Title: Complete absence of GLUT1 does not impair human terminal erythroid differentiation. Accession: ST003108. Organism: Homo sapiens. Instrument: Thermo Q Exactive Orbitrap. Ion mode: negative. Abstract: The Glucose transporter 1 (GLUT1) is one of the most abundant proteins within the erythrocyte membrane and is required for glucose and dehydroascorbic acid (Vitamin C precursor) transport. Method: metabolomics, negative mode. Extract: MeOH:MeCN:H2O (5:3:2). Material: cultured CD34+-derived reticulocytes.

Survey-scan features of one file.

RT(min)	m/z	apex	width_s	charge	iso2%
3.78	156.9417	4.7e4	4	-	-
3.78	277.1805	4.6e4	7	-	-
3.78	337.7961	4.2e4	3	-	-
3.78	338.7948	4.0e4	4	-	-
3.78	299.9112	3.6e4	3	-	-
3.78	334.7972	3.0e4	4	-	-
3.78	314.8938	2.8e4	4	-	-
3.78	156.9896	2.7e4	7	-	-
3.78	240.0762	2.7e4	9	-	-
3.78	339.7959	2.7e4	4	-	-
3.78	318.8576	2.5e4	3	-	-
3.78	436.1996	2.5e4	3	-	-
3.78	177.9477	2.4e4	4	-	-
3.78	242.8664	2.1e4	3	-	-
3.78	320.0621	2.1e4	3	-	-
3.78	204.9031	2.0e4	2	-	-
3.78	173.9564	2.0e4	12	-	-
3.78	141.9811	2.0e4	4	-	-
3.78	199.9528	1.9e4	8	-	-
3.78	174.9363	1.8e4	3	-	-
3.78	296.8826	1.8e4	3	-	-
3.78	294.8956	1.8e4	2	-	-
3.78	346.0556	1.8e4	7	-	-
3.78	256.8460	1.8e4	18	-	-
3.78	99.9699	1.7e4	3	-	-
3.78	256.9220	1.6e4	4	-	-
3.78	302.0515	1.6e4	3	-	-
3.78	221.0662	1.4e4	6	-	-
3.78	265.1476	1.4e4	2	-	-
3.78	249.8760	1.4e4	4	-	-
3.78	460.2442	1.4e4	2	-	-
3.78	275.8785	1.3e4	4	-	-
3.78	434.8248	1.3e4	2	-	-
3.78	78.9564	1.3e4	4	-	-
3.78	320.8273	1.3e4	3	-	-
3.78	262.8184	1.3e4	4	-	-
3.78	256.8654	1.2e4	5	-	-
3.78	446.2288	1.2e4	3	-	-
3.78	182.8605	1.1e4	4	-	-
3.78	308.8547	1.1e4	4	-	-
3.78	155.9456	1.1e4	5	-	-
3.78	206.9052	1.0e4	3	-	-
3.78	254.9262	9.3e3	4	-	-
3.78	253.8657	7.9e3	7	-	-
3.79	478.1662	4.4e4	3	1	-
3.79	171.1378	3.7e4	7	-	-
3.79	342.7983	2.2e4	3	-	-
3.79	111.0072	2.1e4	11	-	-
3.79	584.3566	2.1e4	3	-	-
3.79	312.8560	2.1e4	4	-	-
3.79	336.7950	2.0e4	5	-	-
3.79	309.8559	2.0e4	3	-	-
3.79	140.9818	1.9e4	6	-	-
3.79	310.8549	1.6e4	2	-	-
3.79	263.4749	1.5e4	2	-	-
3.79	452.1738	1.2e4	2	-	-
3.79	241.8697	1.2e4	5	-	-
3.79	220.9554	1.1e4	5	-	-
3.79	398.8237	1.1e4	4	-	-
3.79	311.8558	1.0e4	4	-	-
3.79	478.7903	9.8e3	8	-	-
3.79	259.8187	8.9e3	3	-	-
3.80	274.3525	3.7e4	6	-	-
3.80	426.0219	2.7e4	12	-	-
3.80	469.7459	1.8e4	7	-	-
3.80	132.9220	1.7e4	8	-	-
3.80	306.8567	1.7e4	4	-	-
3.80	95.9786	1.6e4	7	-	-
3.80	353.8269	1.2e4	4	-	-
3.80	400.2231	1.2e4	2	-	-
3.80	311.1684	1.2e4	3	-	-
3.80	271.2277	1.1e4	4	-	-
3.80	272.8201	8.5e3	10	-	-
3.80	218.8516	1.6e4	12	-	-
3.80	113.9502	8.6e3	5	-	-
3.81	158.9240	3.2e4	10	-	-
3.81	154.8831	1.4e4	10	-	-
3.81	154.9738	1.3e4	9	-	-
3.81	480.1823	8.9e3	2	-	-
3.81	80.0101	7.1e3	8	-	-
3.81	543.9437	6.4e3	6	-	-
3.81	218.8978	6.3e3	6	-	-
3.81	170.9774	6.0e3	5	-	-
3.82	166.9739	4.7e4	7	-	-
3.82	302.9075	1.8e4	7	-	-
3.82	392.2569	1.4e4	3	-	-
3.82	161.0991	1.1e4	10	-	-
3.82	258.8814	1.1e4	5	-	-
3.82	234.3690	1.1e4	6	-	-
3.82	389.7798	9.5e3	7	-	-
3.82	139.9741	8.5e3	9	-	-
3.82	184.9846	7.5e3	10	-	-
3.82	152.9669	7.4e3	3	-	-
3.82	639.1273	7.1e3	8	-	-
3.82	108.0201	6.6e3	5	-	-
3.82	265.3471	6.2e3	4	-	-
3.82	353.3211	5.7e3	5	-	-
3.83	258.9207	3.1e4	10	-	-
3.83	137.9948	1.4e4	6	-	-
3.83	365.3099	1.3e4	8	-	-
3.83	406.2725	8.9e3	7	-	-
3.83	166.9824	8.7e3	9	-	-
3.83	286.9337	2.9e4	9	-	-
3.83	394.3017	2.7e4	8	-	-
3.83	298.8647	2.0e4	6	-	-
3.83	438.8041	1.1e4	8	-	-
3.83	95.9841	7.8e3	8	-	-
3.83	296.8283	7.8e3	11	-	-
3.83	442.0166	7.0e3	11	-	-
3.83	330.9186	6.5e3	9	-	-
3.83	96.9758	5.9e3	6	-	-
3.84	358.8373	1.5e4	7	-	-
3.84	373.2967	7.9e3	6	-	-
3.84	506.9911	6.5e3	10	-	-
3.84	316.8467	4.9e3	9	-	-
3.84	123.0073	4.8e3	7	-	-
3.84	158.9491	4.2e3	10	-	-
3.85	106.0395	2.2e4	4	-	-
3.85	220.8865	5.2e3	4	-	-
3.85	122.0313	5.1e3	8	-	-
3.85	378.8309	4.8e3	8	-	-
3.85	260.9098	4.4e3	7	-	-
3.85	521.9827	4.1e3	9	-	-
3.85	521.0820	4.0e3	10	-	-
3.86	178.8832	2.2e4	9	-	-
3.86	276.9312	1.8e4	10	-	-
3.86	273.8828	1.7e4	11	-	-
3.86	338.8930	1.4e4	8	-	-
3.86	236.8866	1.2e4	14	-	-
3.86	257.9244	9.0e3	8	-	-
3.86	259.9202	8.1e3	8	-	-
3.86	316.7786	6.8e3	9	-	-
3.86	278.9278	5.9e3	9	-	-
3.86	216.8871	5.4e3	9	-	-
3.86	254.8093	5.3e3	8	-	-
3.86	212.8487	5.3e3	13	-	-
3.86	252.9237	5.3e3	7	-	-
3.86	340.9238	5.2e3	9	-	-
3.86	155.0701	4.1e3	8	-	-
3.87	198.9533	4.1e4	11	-	-
3.87	200.9424	1.3e4	9	-	-
3.87	123.9791	1.1e4	9	-	-
3.87	202.9382	6.5e3	5	-	-
3.87	172.1048	4.3e3	10	-	-
3.87	162.9657	4.1e3	7	-	-
3.87	256.9019	2.8e4	11	-	-
3.87	234.9132	8.1e3	7	-	-
3.87	326.9162	5.3e3	5	-	-
3.87	180.8894	3.9e3	13	-	-
3.88	274.8719	1.6e4	7	-	-
3.88	394.8671	1.2e4	12	-	-
3.88	197.9570	1.0e4	11	-	-
3.88	324.8767	9.7e3	8	-	-
3.88	236.9023	7.5e3	7	-	-
3.88	482.9608	5.5e3	8	-	-
3.88	194.9389	5.2e3	10	-	-
3.88	261.8188	3.4e3	5	-	-
3.89	336.8982	1.3e4	9	-	-
3.89	150.8882	1.3e4	19	-	-
3.89	197.8941	8.2e3	9	-	-
3.89	179.8591	4.9e3	6	-	-
3.89	194.9456	4.9e3	6	-	-
3.89	182.8605	4.7e3	6	-	-
3.89	209.8490	3.5e3	6	-	-
3.90	238.8352	1.0e4	11	-	-
3.90	296.8198	6.9e3	8	-	-
3.90	177.8878	4.0e3	13	-	-
3.90	277.9310	3.9e3	4	-	-
3.90	298.8430	3.9e3	9	-	-
3.90	155.0449	3.2e3	6	-	-
3.90	372.8077	3.1e3	4	-	-
3.90	138.9788	3.1e3	5	-	-
3.91	276.8613	9.2e3	8	-	-
3.91	272.8942	5.6e3	8	-	-
3.91	184.9537	3.6e3	5	-	-
3.91	182.8556	3.4e3	7	-	-
3.91	136.9618	2.7e3	6	-	-
3.92	292.8366	6.6e3	8	-	-
3.92	250.9420	3.7e3	4	-	-
3.93	154.9271	1.3e4	17	-	-
3.93	234.8193	3.7e3	5	-	-
3.94	181.9461	3.4e3	8	-	-
3.94	220.8866	3.0e3	8	-	-
3.94	120.8953	2.9e3	7	-	-
3.94	101.0592	4.2e3	6	-	-
3.94	284.8004	3.8e3	7	-	-
3.94	124.0389	2.8e3	11	-	-
3.94	200.8580	2.8e3	4	-	-
3.94	68.0125	2.6e3	4	-	-
3.95	318.8018	4.9e3	7	-	-
3.95	257.8461	3.9e3	10	-	-
3.95	72.0075	3.5e3	11	-	-
3.95	196.9280	3.2e3	7	-	-
3.95	326.9165	3.0e3	3	-	-
3.95	448.0035	2.9e3	8	-	-
3.96	320.8612	5.8e3	13	-	-
3.96	208.8479	2.6e3	4	-	-
3.96	102.3254	2.1e3	3	-	-
3.97	222.8711	8.0e3	14	-	-
3.97	155.1065	3.1e3	6	-	-
